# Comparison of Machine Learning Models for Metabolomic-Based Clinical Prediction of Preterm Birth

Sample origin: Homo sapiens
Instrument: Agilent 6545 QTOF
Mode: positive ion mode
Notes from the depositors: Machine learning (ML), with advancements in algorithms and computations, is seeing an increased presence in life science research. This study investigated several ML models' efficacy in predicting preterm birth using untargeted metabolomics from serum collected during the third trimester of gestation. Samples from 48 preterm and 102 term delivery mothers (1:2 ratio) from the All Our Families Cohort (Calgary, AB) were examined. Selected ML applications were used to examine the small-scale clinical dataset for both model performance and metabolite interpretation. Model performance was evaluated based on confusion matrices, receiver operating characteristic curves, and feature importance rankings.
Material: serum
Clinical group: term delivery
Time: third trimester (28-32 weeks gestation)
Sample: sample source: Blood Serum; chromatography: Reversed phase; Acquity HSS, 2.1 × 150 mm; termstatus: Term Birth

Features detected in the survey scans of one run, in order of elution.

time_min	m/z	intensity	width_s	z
10.50	503.257	1.3e3	3	1
10.50	441.283	1.1e3	4	-
10.50	258.111	9.5e2	4	2
10.50	506.678	7.4e2	12	-
10.50	161.096	2.8e3	3	1
10.50	249.124	2.6e3	4	2
10.50	315.135	2.0e3	4	1
10.50	203.106	9.6e2	3	-
10.51	612.415	3.7e3	13	1
10.51	971.645	9.9e2	11	-
10.51	492.361	2.1e3	13	-
10.51	728.986	1.2e3	12	-
10.52	371.218	1.3e3	5	-
10.52	493.989	1.3e3	12	-
10.52	669.417	7.6e2	4	-
10.52	486.327	1.6e3	13	2
10.53	612.916	1.5e3	13	-
10.53	542.424	1.4e3	9	1
10.53	603.399	7.4e2	14	2
10.54	609.435	1.5e3	15	-
10.54	729.488	8.4e2	16	2
10.54	547.380	4.4e3	8	-
10.54	492.864	1.2e3	13	-
10.54	625.394	1.1e3	3	-
10.55	495.307	1.8e3	13	3
10.56	493.654	1.8e3	13	-
10.56	483.849	8.4e2	11	2
10.56	389.228	1.2e3	5	1
10.56	572.371	7.8e2	8	-
10.57	732.545	3.1e3	11	1
10.57	345.202	2.5e3	4	1
10.57	581.376	1.5e3	6	-
10.57	321.239	8.0e2	5	-
10.57	492.002	7.5e2	12	-
10.58	576.408	9.9e2	4	1
10.59	140.951	1.9e3	62	-
10.59	380.244	1.5e3	11	2
10.59	731.464	1.1e3	13	2
10.59	443.182	7.8e2	19	-
10.60	707.474	1.2e3	14	-
10.60	537.337	1.8e3	4	1
10.60	479.313	1.2e3	13	-
10.60	532.382	9.5e2	4	1
10.60	557.362	9.0e2	15	-
10.61	493.311	2.3e3	4	1
10.61	480.965	1.5e3	9	-
10.62	473.329	4.6e3	12	2
10.62	571.703	8.9e2	13	3
10.62	709.952	1.3e3	13	-
10.63	587.924	1.3e3	12	-
10.63	557.027	9.8e2	13	-
10.63	592.880	4.7e3	13	-
10.63	361.234	3.6e3	3	1
10.63	706.973	1.7e3	14	1
10.63	317.208	1.7e3	4	1
10.63	478.979	1.5e3	14	-
10.64	405.260	2.1e3	4	1
10.64	449.285	2.0e3	4	1
10.64	464.311	2.0e3	11	2
10.64	373.233	1.9e3	5	-
10.64	927.620	1.4e3	12	1
10.65	587.422	1.7e3	14	1
10.65	480.631	1.6e3	13	-
10.65	335.182	1.8e3	3	1
10.65	470.349	1.8e3	13	2
10.65	236.164	1.2e3	3	-
10.66	709.451	1.7e3	12	1
10.66	178.580	1.6e3	4	2
10.66	444.307	1.3e3	3	-
10.66	558.679	8.2e2	14	3
10.67	277.179	2.5e3	4	-
10.67	262.143	9.1e2	4	-
10.67	199.093	8.5e2	4	-
10.67	70.991	2.2e3	113	-
10.69	365.134	2.3e3	8	-
10.69	544.004	8.9e2	13	-
10.70	687.438	2.4e3	14	1
10.70	283.223	1.4e3	7	-
10.70	559.372	1.0e3	13	-
10.70	201.975	8.7e2	92	-
10.71	565.409	1.9e3	13	2
10.71	570.866	5.5e3	13	-
10.72	687.939	1.9e3	13	-
10.72	682.482	7.9e2	12	1
10.72	684.960	2.5e3	15	2
10.72	688.518	2.5e3	10	1
10.73	465.955	1.4e3	14	-
10.73	542.352	1.3e3	15	-
10.74	503.353	1.5e3	7	1
10.74	371.275	1.2e3	16	-
10.75	466.289	1.1e3	12	-
10.75	883.594	2.0e3	12	1
10.76	327.249	1.6e3	16	-
10.76	157.083	1.3e3	82	-
10.76	542.686	9.6e2	12	-
10.76	464.637	8.9e2	11	-
10.76	508.374	7.5e2	7	1
10.76	373.233	1.9e3	4	1
10.77	331.187	1.6e3	4	-
10.77	448.336	1.4e3	11	2
10.77	878.638	1.1e3	11	1
10.77	442.300	1.0e3	11	-
10.78	528.011	1.1e3	14	-
10.79	666.427	1.0e3	13	-
10.79	660.469	9.1e2	14	-
10.79	665.425	3.5e3	12	2
10.79	465.244	1.4e3	6	1
10.79	529.329	1.2e3	13	3
10.80	663.950	9.8e2	13	-
10.80	451.817	9.7e2	13	-
10.80	451.280	9.1e2	13	-
10.80	335.124	8.4e2	3	-
10.81	281.171	1.5e3	5	-
10.82	546.375	4.9e3	13	-
10.82	567.348	2.2e3	5	1
10.82	527.677	1.2e3	13	-
10.82	537.360	1.2e3	13	-
10.82	543.898	1.1e3	12	-
10.82	662.947	3.6e3	14	-
10.84	663.449	2.5e3	15	1
10.84	295.165	8.5e2	4	-
10.84	526.024	7.6e2	12	-
10.85	549.355	1.8e3	12	-
10.86	409.197	2.6e3	4	1
10.86	543.396	1.9e3	14	-
10.86	513.001	1.5e3	12	-
10.86	644.415	1.3e3	15	-
10.87	644.492	1.7e3	9	-
10.87	513.336	1.0e3	15	3
10.88	643.412	4.3e3	14	2
10.88	514.653	1.1e3	15	3
10.89	379.186	5.2e3	3	1
10.89	428.801	4.0e3	11	2
10.89	641.937	1.2e3	13	-
10.90	649.448	4.1e3	10	1
10.91	345.238	7.8e2	5	-
10.91	331.187	2.2e3	3	1
10.91	269.246	1.4e3	4	-
10.91	611.375	7.5e2	8	1
10.92	834.612	1.7e3	8	1
10.92	521.383	1.7e3	14	2
10.92	640.934	4.9e3	13	2
10.92	339.156	3.3e3	4	1
10.92	839.568	3.1e3	10	1
10.92	490.335	1.4e3	3	1
10.92	695.396	1.4e3	2	1
10.92	638.456	1.1e3	13	2
10.92	758.007	8.5e2	10	-
10.93	465.244	3.2e3	4	1
10.93	369.127	8.7e2	2	-
10.93	576.374	7.5e2	15	-
10.94	515.346	1.1e3	13	2
10.95	579.291	5.7e3	3	1
10.95	57.069	8.4e2	4	-
10.96	324.216	3.0e3	4	1
10.96	205.086	9.0e2	5	-
10.96	409.197	2.2e3	5	1
10.96	735.994	1.2e3	12	-
10.97	738.472	8.1e2	15	2
10.97	411.092	1.5e3	4	1
10.98	498.660	1.4e3	10	-
10.98	500.312	1.0e3	12	3
10.98	619.924	1.3e3	13	-
10.98	616.944	8.0e2	12	-
10.99	621.399	5.2e3	13	-
10.99	499.978	1.1e3	14	-
11.00	616.443	1.3e3	15	-
11.01	498.326	1.4e3	15	-
11.02	618.921	4.8e3	13	2
11.02	621.900	3.2e3	13	2
11.03	561.700	9.0e2	11	3
11.04	331.187	5.7e3	4	1
11.04	379.186	5.3e3	6	1
11.04	547.376	8.4e2	2	-
11.04	795.542	3.3e3	10	-
11.04	505.329	1.3e3	13	2
11.04	493.334	9.4e2	13	-
11.05	790.586	1.5e3	12	1
11.05	406.788	1.3e3	11	2
11.05	502.851	1.2e3	12	-
11.05	485.303	1.1e3	13	-
11.05	409.265	3.2e3	11	1
11.05	353.207	1.4e3	4	-
11.05	713.981	1.3e3	14	2
11.06	796.545	1.2e3	10	-
11.06	600.466	8.5e2	8	-
11.07	499.370	1.6e3	13	-
11.07	483.651	1.2e3	14	3
11.07	716.459	1.1e3	13	2
11.07	605.421	1.7e3	9	-
11.07	503.353	1.5e3	5	-
11.07	409.767	1.4e3	10	-
11.07	498.398	8.2e2	5	-
11.08	596.908	5.1e3	13	1
11.08	504.827	4.1e3	11	-
11.09	327.229	4.6e3	3	1
11.09	499.872	9.6e2	12	2
11.10	597.410	3.4e3	12	-
11.10	459.327	1.8e3	4	-
11.10	331.223	1.4e3	5	1
